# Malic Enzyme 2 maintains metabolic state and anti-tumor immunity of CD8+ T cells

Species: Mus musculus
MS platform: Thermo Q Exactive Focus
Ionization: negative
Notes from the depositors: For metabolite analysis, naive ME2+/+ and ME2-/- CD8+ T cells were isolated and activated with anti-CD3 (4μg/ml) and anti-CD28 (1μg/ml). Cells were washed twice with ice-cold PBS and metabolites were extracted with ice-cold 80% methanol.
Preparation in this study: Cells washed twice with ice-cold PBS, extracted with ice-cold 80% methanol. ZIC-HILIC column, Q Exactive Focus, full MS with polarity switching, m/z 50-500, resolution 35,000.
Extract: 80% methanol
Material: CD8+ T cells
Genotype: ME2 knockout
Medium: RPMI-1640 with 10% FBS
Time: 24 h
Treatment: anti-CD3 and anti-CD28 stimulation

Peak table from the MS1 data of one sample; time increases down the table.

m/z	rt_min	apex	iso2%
222.915	18.22	1.6e5	-
115.040	18.24	7.3e5	-
223.029	18.25	1.7e5	-
191.020	18.27	4.8e5	-
76.970	18.28	1.5e6	-
121.030	18.28	9.7e5	-
99.006	18.28	6.2e5	-
171.139	18.31	7.9e5	-
176.984	18.33	6.8e5	-
202.027	18.33	4.3e5	-
154.948	18.34	8.0e5	-
106.041	18.37	9.1e5	-
83.025	18.37	8.1e5	-
109.041	18.37	1.8e5	-
217.010	18.37	1.3e5	-
78.959	18.39	1.6e6	-
202.988	18.39	1.1e6	-
133.014	18.39	7.8e5	-
146.966	18.39	7.7e5	-
155.002	18.39	6.9e5	-
191.020	18.39	4.6e5	-
76.970	18.40	1.7e6	-
73.030	18.40	6.1e5	-
178.984	18.43	1.8e5	-
115.040	18.45	7.3e5	-
76.970	18.48	1.3e6	-
171.103	18.48	4.5e5	-
78.959	18.51	1.3e6	-
73.030	18.53	6.0e5	-
202.027	18.56	4.2e5	-
279.922	18.56	1.5e5	-
78.959	18.57	1.4e6	-
138.020	18.63	4.4e5	-
76.970	18.65	1.4e6	-
106.041	18.65	7.2e5	-
179.038	18.65	2.4e5	-
216.998	18.66	1.4e5	-
171.139	18.68	8.2e5	-
73.030	18.69	6.1e5	-
121.030	18.71	9.8e5	-
146.966	18.72	7.6e5	-
76.970	18.74	1.4e6	-
176.936	18.75	1.3e6	-
75.009	18.77	4.5e5	-
127.001	18.82	5.1e5	-
132.982	18.83	5.0e5	-
279.922	18.85	1.9e5	-
216.997	18.86	1.6e5	-
172.958	18.89	2.2e6	-
76.970	18.89	1.4e6	-
146.966	18.89	7.0e5	-
178.973	18.89	3.3e5	-
154.948	18.91	8.5e5	-
127.001	18.91	4.9e5	-
121.030	18.92	9.2e5	-
171.103	18.92	5.5e5	-
115.040	18.94	7.6e5	-
78.959	18.95	1.4e6	-
96.978	18.95	2.8e5	-
179.038	18.97	2.6e5	-
133.014	19.00	6.4e5	-
112.986	19.00	3.6e5	-
106.041	19.01	1.1e6	-
83.025	19.01	9.9e5	-
91.030	19.01	1.8e5	-
171.139	19.03	7.9e5	-
115.040	19.03	7.4e5	-
154.948	19.04	8.3e5	-
260.924	19.06	1.8e5	-
76.970	19.07	1.5e6	-
258.927	19.07	1.2e6	-
115.040	19.07	6.7e5	-
159.015	19.07	1.5e5	-
176.936	19.09	1.2e6	-
83.025	19.09	7.4e5	-
146.966	19.09	6.7e5	-
75.009	19.09	4.6e5	-
115.040	19.15	7.2e5	-
154.948	19.17	8.4e5	-
146.966	19.17	7.1e5	-
178.984	19.17	1.6e5	-
217.010	19.20	1.3e5	-
279.923	19.21	1.4e5	-
202.027	19.23	4.8e5	-
254.962	19.23	1.4e5	-
76.970	19.24	1.4e6	-
176.984	19.24	6.1e5	-
83.025	19.26	7.8e5	-
76.970	19.32	1.3e6	-
121.030	19.35	9.2e5	-
75.009	19.36	5.0e5	-
76.970	19.39	1.4e6	-
154.948	19.39	9.3e5	-
274.904	19.39	1.7e5	-
159.015	19.41	1.5e5	-
176.936	19.44	1.4e6	-
171.139	19.44	8.6e5	-
187.010	19.44	2.5e5	-
121.030	19.45	9.3e5	-
171.103	19.45	5.9e5	-
129.056	19.45	4.1e5	-
115.040	19.47	7.3e5	-
138.020	19.47	4.2e5	-
338.894	19.47	1.4e5	-
76.970	19.50	1.4e6	-
154.948	19.50	9.4e5	-
155.002	19.50	7.0e5	-
83.025	19.53	9.2e5	-
166.984	19.53	4.8e5	-
98.025	19.53	2.1e5	-
78.959	19.55	1.1e6	-
259.927	19.55	1.8e5	-
115.040	19.58	7.8e5	-
155.002	19.58	6.4e5	-
73.030	19.58	5.5e5	-
132.982	19.58	4.9e5	-
216.998	19.59	1.6e5	-
154.948	19.64	9.0e5	-
146.966	19.64	6.4e5	-
76.970	19.65	1.3e6	-
203.023	19.65	5.7e5	-
76.970	19.67	1.2e6	-
176.936	19.68	1.2e6	-
121.030	19.68	9.6e5	-
171.103	19.76	5.6e5	-
178.984	19.76	2.0e5	-
176.936	19.77	1.3e6	-
115.040	19.77	7.7e5	-
78.959	19.80	9.9e5	-
171.103	19.82	5.9e5	-
115.040	19.85	7.5e5	-
176.984	19.85	4.9e5	-
83.025	19.87	1.1e6	-
106.041	19.87	9.9e5	-
122.036	19.87	2.0e5	-
91.030	19.87	1.8e5	-
99.020	19.87	1.4e5	-
134.036	19.87	1.4e5	-
108.020	19.87	1.3e5	-
279.922	19.91	1.5e5	-
76.970	19.93	1.6e6	-
121.030	19.93	9.2e5	-
146.966	19.93	6.2e5	-
73.030	19.93	5.7e5	-
127.001	19.93	4.7e5	-
154.948	19.94	1.0e6	-
115.040	19.99	8.4e5	-
121.030	20.00	8.9e5	-
75.009	20.00	5.6e5	-
129.056	20.00	4.1e5	-
146.966	20.02	6.0e5	-
173.958	20.02	3.5e5	-
178.984	20.03	1.8e5	-
154.948	20.06	9.4e5	-
252.970	20.06	4.1e5	-
176.936	20.08	1.2e6	-
76.970	20.11	1.5e6	-
254.962	20.12	1.4e5	-
237.993	20.15	1.3e5	-
76.970	20.18	1.3e6	-
121.030	20.18	1.0e6	-
146.966	20.21	6.2e5	-
216.999	20.21	3.4e5	-
115.040	20.23	8.6e5	-
171.139	20.23	7.6e5	-
174.993	20.25	2.2e6	-
210.960	20.28	2.4e5	-
176.936	20.31	9.8e5	-
83.025	20.31	9.5e5	-
146.966	20.31	5.7e5	-
155.002	20.34	7.5e5	-
176.984	20.34	5.6e5	-
173.958	20.34	3.4e5	-
76.970	20.35	1.4e6	-
96.960	20.37	4.2e5	-
115.040	20.40	8.1e5	-
132.982	20.40	4.3e5	-
154.948	20.41	1.1e6	-
121.030	20.47	1.0e6	-
75.009	20.47	6.6e5	-
202.027	20.47	4.6e5	-
176.984	20.49	6.4e5	-
146.966	20.49	5.0e5	-
121.030	20.52	8.9e5	-
236.993	20.52	8.3e5	-
314.946	20.52	1.6e5	-
76.970	20.54	1.3e6	-
174.955	20.54	2.7e5	-
178.984	20.54	1.5e5	-
75.009	20.55	6.9e5	-
90.028	20.55	2.1e5	-
94.980	20.55	1.8e5	-
238.990	20.55	1.4e5	-
99.007	20.58	3.4e5	-
176.936	20.60	9.6e5	-
121.030	20.60	9.5e5	-
171.139	20.60	7.7e5	-
78.959	20.60	7.2e5	-
179.038	20.60	2.1e5	-
74.025	20.60	1.5e5	-
